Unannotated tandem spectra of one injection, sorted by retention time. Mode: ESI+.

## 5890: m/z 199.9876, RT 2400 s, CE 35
158.9117 [100]

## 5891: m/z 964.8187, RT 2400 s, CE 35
432.1232 [11], 571.7543 [32], 907.9026 [35], 919.2118 [35],
924.1232 [88], 946.3789 [100]

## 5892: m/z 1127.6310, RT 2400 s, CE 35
327.2194 [85], 576.7252 [75], 674.1055 [38], 990.8870 [41],
1039.0625 [100]

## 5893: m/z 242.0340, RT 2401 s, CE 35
224.0826 [100]

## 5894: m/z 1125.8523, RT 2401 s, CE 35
618.8715 [25], 1112.9836 [100]

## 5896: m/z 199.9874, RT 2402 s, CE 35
158.9239 [100]

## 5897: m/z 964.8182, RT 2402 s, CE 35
900.3271 [26], 940.3127 [100], 946.6990 [17]

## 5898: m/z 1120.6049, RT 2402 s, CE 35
790.1340 [100], 839.3787 [58], 858.0851 [50], 878.3324 [81],
902.0819 [57], 990.3202 [52], 1020.4274 [72], 1065.7202 [35]

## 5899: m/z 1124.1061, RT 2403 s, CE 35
359.2149 [99], 486.0283 [62], 892.9788 [100], 991.7922 [61],
1073.5251 [53], 1077.6315 [33], 1096.6315 [19]

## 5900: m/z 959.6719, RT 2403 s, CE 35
254.7255 [85], 369.3498 [26], 416.0887 [13], 685.7956 [12],
764.6858 [13], 787.0900 [58], 874.7355 [100], 883.6616 [86],
896.8385 [19], 941.7597 [35], 943.3365 [48]

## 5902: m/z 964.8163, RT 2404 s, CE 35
878.9893 [68], 928.9573 [100], 947.2822 [89]

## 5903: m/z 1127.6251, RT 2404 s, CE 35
552.8627 [89], 999.1205 [100]

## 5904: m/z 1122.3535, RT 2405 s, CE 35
666.9934 [5], 679.3659 [4], 767.3950 [7], 790.2800 [4],
878.1874 [28], 889.9180 [4], 891.0973 [10], 989.8993 [100]

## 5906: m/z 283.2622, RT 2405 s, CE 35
89.0286 [4], 109.1162 [5], 135.1465 [5], 148.8823 [5],
156.9564 [4], 177.0893 [15], 213.1462 [46], 223.1743 [6],
228.9852 [4], 237.1817 [7], 239.0934 [8], 241.1352 [16],
241.9803 [22], 247.2945 [21], 255.0967 [14], 262.9957 [5],
265.1335 [100], 266.1485 [14], 271.9227 [8]

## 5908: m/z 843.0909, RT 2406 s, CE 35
655.7905 [28], 657.2042 [10], 716.3423 [20], 804.2390 [41],
807.6219 [46], 820.9241 [12], 824.8116 [100], 829.2095 [97]

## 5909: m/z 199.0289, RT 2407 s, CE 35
68.9475 [5], 82.9284 [33], 85.8775 [15], 94.9924 [11],
95.9396 [7], 97.1181 [27], 97.8775 [6], 100.1198 [13],
107.0887 [42], 110.9481 [38], 114.1060 [5], 115.0723 [6],
122.9520 [4], 128.1560 [9], 155.0553 [7], 158.0940 [100],
162.9869 [16], 166.0447 [8], 171.0447 [5], 179.9129 [15],
181.0609 [79]

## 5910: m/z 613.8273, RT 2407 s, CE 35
208.2094 [58], 266.2134 [49], 288.0273 [35], 389.6813 [90],
390.8079 [14], 398.3038 [25], 495.1062 [25], 496.3859 [29],
513.9379 [100], 532.1129 [86], 541.3549 [81], 567.9891 [66],
579.9379 [54], 586.7869 [10], 596.9951 [56]

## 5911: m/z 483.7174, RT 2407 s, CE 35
297.8363 [18], 303.9507 [7], 315.9976 [6], 355.2353 [14],
361.7993 [11], 365.3318 [29], 387.9738 [23], 437.9685 [17],
445.1483 [7], 465.1501 [100], 466.1789 [72]

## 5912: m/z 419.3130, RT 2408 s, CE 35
148.9722 [19], 151.0987 [10], 181.0553 [10], 208.9288 [6],
229.0383 [10], 233.1680 [20], 239.2648 [9], 292.7160 [85],
314.3676 [12], 355.8279 [17], 373.1211 [28], 374.2892 [10],
376.0307 [7], 378.4471 [10], 396.2629 [30], 401.0755 [100]

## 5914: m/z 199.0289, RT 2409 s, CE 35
69.0501 [11], 83.0078 [30], 86.0179 [4], 94.9013 [18],
97.0065 [44], 97.8740 [7], 105.0651 [4], 107.0076 [12],
110.9715 [26], 121.1122 [16], 122.1177 [4], 123.0377 [8],
125.0160 [8], 128.1045 [9], 136.1604 [5], 157.8360 [100],
168.9915 [6], 181.0816 [65], 190.0277 [5]

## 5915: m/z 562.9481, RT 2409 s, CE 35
332.9907 [34], 427.1436 [20], 434.3880 [12], 464.3956 [17],
488.1269 [22], 499.2487 [10], 517.1711 [16], 518.4656 [53],
522.3435 [22], 525.7979 [31], 531.1514 [20], 544.8078 [100],
545.8311 [7], 548.4054 [12]

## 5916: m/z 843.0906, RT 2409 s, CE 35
539.9531 [47], 566.1079 [50], 788.5174 [18], 797.4992 [100],
824.5923 [28], 840.6236 [63]

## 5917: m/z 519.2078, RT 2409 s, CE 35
270.9796 [58], 281.1908 [100], 333.2965 [49], 414.0504 [52],
457.9080 [60], 472.9717 [75], 503.2243 [16]

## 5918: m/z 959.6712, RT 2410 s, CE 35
799.3864 [100], 880.9551 [39], 895.9202 [21], 932.4929 [23],
941.1307 [34]

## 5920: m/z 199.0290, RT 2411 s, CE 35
82.9437 [55], 93.0971 [20], 94.9880 [26], 95.8886 [13],
97.0603 [5], 98.0942 [7], 99.9084 [15], 110.9013 [42],
114.0413 [10], 121.1443 [37], 124.9944 [5], 138.0329 [5],
139.1691 [12], 157.0451 [14], 157.9631 [97], 163.0105 [45],
180.9613 [100]

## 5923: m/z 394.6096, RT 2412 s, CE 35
114.9619 [20], 141.1840 [40], 168.9693 [14], 261.2392 [39],
265.2971 [15], 277.0927 [12], 292.9124 [24], 295.1193 [9],
310.2736 [16], 313.1428 [20], 326.9484 [44], 331.3433 [9],
338.9649 [55], 349.0223 [84], 352.2320 [51], 364.3762 [55],
370.9265 [8], 376.9832 [100]

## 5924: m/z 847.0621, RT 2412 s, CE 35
379.1782 [8], 707.2551 [100], 802.2742 [22], 804.1231 [11],
828.8901 [24]

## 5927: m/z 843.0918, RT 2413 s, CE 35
701.2919 [100], 789.9042 [99]

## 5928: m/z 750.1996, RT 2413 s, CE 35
657.4175 [54], 714.3433 [100]

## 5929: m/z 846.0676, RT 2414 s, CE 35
265.7113 [22], 437.8270 [14], 571.3708 [9], 786.8266 [39],
800.2083 [60], 814.8008 [100]

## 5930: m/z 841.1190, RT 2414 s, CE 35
226.0897 [100], 758.1625 [60], 799.5475 [55]

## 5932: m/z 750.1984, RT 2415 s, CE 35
691.9274 [68], 714.7010 [100]

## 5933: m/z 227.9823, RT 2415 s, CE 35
186.8019 [100], 210.0823 [4]

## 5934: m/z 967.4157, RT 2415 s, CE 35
922.8725 [100], 959.0344 [69]

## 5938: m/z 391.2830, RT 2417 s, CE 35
149.1517 [29], 166.9720 [16], 201.1493 [7], 279.8427 [100],
347.3167 [20], 351.1601 [44], 354.0234 [14], 363.8615 [20],
372.2492 [17], 387.8519 [25]

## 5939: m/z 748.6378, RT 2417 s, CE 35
260.1353 [39], 362.9514 [23], 497.6884 [49], 550.9597 [7],
632.8366 [38], 672.9684 [68], 685.0125 [30], 688.1921 [56],
690.8107 [100], 725.5954 [74], 728.1313 [20], 731.3793 [83],
734.1959 [29]

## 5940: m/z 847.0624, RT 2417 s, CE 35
308.7531 [34], 572.2119 [44], 732.0846 [57], 758.4515 [16],
760.8938 [27], 783.9082 [71], 790.1182 [100]

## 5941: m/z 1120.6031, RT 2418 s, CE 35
326.7312 [29], 745.9218 [50], 790.1414 [39], 990.2974 [63],
1056.8955 [10], 1089.8474 [71], 1098.0635 [100]

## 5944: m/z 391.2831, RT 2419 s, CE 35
148.8742 [13], 149.9809 [63], 156.9087 [6], 166.8785 [31],
167.9084 [23], 258.2039 [13], 260.2552 [20], 279.1105 [17],
279.8706 [100], 297.9878 [7], 346.9842 [12], 374.1533 [9]

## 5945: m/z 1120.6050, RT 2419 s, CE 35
391.1052 [12], 432.2132 [7], 504.2903 [4], 770.8766 [34],
925.4944 [28], 990.2056 [100], 1000.8761 [20], 1045.8386 [12],
1058.1769 [27], 1075.3293 [31]

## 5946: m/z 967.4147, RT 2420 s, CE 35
927.4914 [52], 948.9000 [78], 950.2894 [100]

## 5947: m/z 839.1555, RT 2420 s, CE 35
277.0487 [23], 320.8188 [40], 661.1964 [30], 683.8992 [12],
730.9759 [41], 749.0779 [12], 807.4764 [100], 820.7905 [61]

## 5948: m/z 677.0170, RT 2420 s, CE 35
417.9205 [40], 517.9997 [9], 527.6485 [7], 553.3494 [46],
586.9354 [9], 614.3358 [10], 621.3022 [4], 622.8471 [16],
626.5399 [64], 630.8448 [13], 631.4494 [28], 635.7158 [14],
659.1216 [100]

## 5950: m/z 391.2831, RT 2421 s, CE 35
132.9713 [10], 149.1365 [78], 149.9744 [46], 166.9855 [61],
167.9869 [18], 193.0735 [5], 261.7675 [14], 278.7792 [31],
279.8898 [100], 333.8618 [21], 338.3439 [15], 346.3721 [15],
356.1510 [16], 374.2235 [23], 383.0208 [13]

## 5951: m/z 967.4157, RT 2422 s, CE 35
877.2515 [80], 894.9583 [9], 948.4312 [100], 953.2928 [75]

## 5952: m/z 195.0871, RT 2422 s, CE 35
137.9961 [100], 151.0270 [4], 153.9404 [13], 167.1135 [6],
177.0839 [29]

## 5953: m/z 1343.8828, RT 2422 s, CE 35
359.3241 [100], 780.7214 [26], 813.5558 [21]

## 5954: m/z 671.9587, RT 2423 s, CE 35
394.4464 [14], 475.1246 [100], 541.1091 [31], 655.0239 [77]

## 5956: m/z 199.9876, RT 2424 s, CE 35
122.1044 [6], 158.9400 [100], 182.0834 [5]

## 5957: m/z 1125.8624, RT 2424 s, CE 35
755.7569 [22], 894.3103 [49], 976.4794 [30], 983.2441 [43],
986.3706 [67], 1042.4580 [44], 1053.2480 [100], 1081.7479 [21],
1083.7720 [42], 1099.0308 [20], 1123.5992 [70]

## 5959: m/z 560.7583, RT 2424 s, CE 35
284.9445 [30], 355.7085 [5], 432.0566 [50], 446.7034 [8],
496.2670 [38], 519.8356 [36], 524.4023 [11], 541.9222 [30],
543.2211 [100], 545.7211 [8], 552.3860 [83]

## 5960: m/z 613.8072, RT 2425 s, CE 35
425.1929 [22], 514.1678 [34], 524.9237 [9], 553.7206 [23],
567.5222 [8], 575.3146 [78], 590.3784 [34], 596.0689 [100]

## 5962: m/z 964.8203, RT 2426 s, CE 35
276.9933 [26], 432.8996 [100], 536.9210 [75], 760.1061 [8],
769.7940 [24], 851.6650 [88], 929.7800 [52], 948.3713 [44],
955.7007 [86]

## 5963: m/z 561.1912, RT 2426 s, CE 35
288.2382 [14], 454.2576 [20], 458.7041 [15], 511.1505 [16],
524.8685 [100], 543.2330 [16]

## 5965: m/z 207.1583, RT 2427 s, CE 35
88.9729 [5], 117.1446 [5], 123.0786 [9], 133.0211 [53],
139.0960 [4], 145.0155 [49], 151.0076 [100], 186.1125 [5],
189.1524 [12]

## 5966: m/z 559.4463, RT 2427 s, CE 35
405.2600 [42], 478.8508 [20], 482.1653 [19], 514.8760 [59],
523.0255 [34], 524.7645 [82], 530.2305 [35], 540.7248 [40],
541.6786 [100]

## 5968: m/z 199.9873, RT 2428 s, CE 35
158.1958 [10], 158.9737 [100]

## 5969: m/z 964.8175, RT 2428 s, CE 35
921.6271 [100]

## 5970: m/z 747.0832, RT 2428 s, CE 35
599.5354 [11], 618.5403 [35], 685.4533 [43], 689.3120 [100],
691.0309 [65], 693.2565 [26], 701.1790 [90], 709.7895 [6],
724.6778 [44], 728.6212 [60], 729.7122 [15]

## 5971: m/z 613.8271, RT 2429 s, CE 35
281.8072 [40], 357.0823 [33], 395.9761 [11], 399.9722 [6],
484.7535 [40], 517.1137 [42], 535.2248 [10], 539.8848 [50],
541.2348 [15], 546.6411 [77], 550.6383 [66], 556.2722 [47],
593.1959 [55], 595.1918 [55], 596.1650 [100], 597.2373 [53]

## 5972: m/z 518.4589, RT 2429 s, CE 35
423.1575 [14], 433.9558 [43], 447.1694 [59], 473.1812 [100],
483.5518 [12]

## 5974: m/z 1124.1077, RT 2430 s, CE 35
591.9606 [8], 778.9601 [19], 792.1718 [39], 821.2285 [34],
838.2660 [37], 913.5483 [14], 1027.9324 [32], 1080.2664 [100],
1087.9536 [23], 1105.3373 [55], 1106.0156 [96]

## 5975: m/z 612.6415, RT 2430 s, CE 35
354.8618 [25], 426.3043 [54], 450.2870 [47], 478.8021 [64],
513.1265 [28], 523.2421 [100], 525.0117 [69], 580.3102 [32],
592.1517 [9], 594.0622 [36]

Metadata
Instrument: LTQ-FT (Thermo Fisher Scientific)
Sample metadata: blank or medium control
Study: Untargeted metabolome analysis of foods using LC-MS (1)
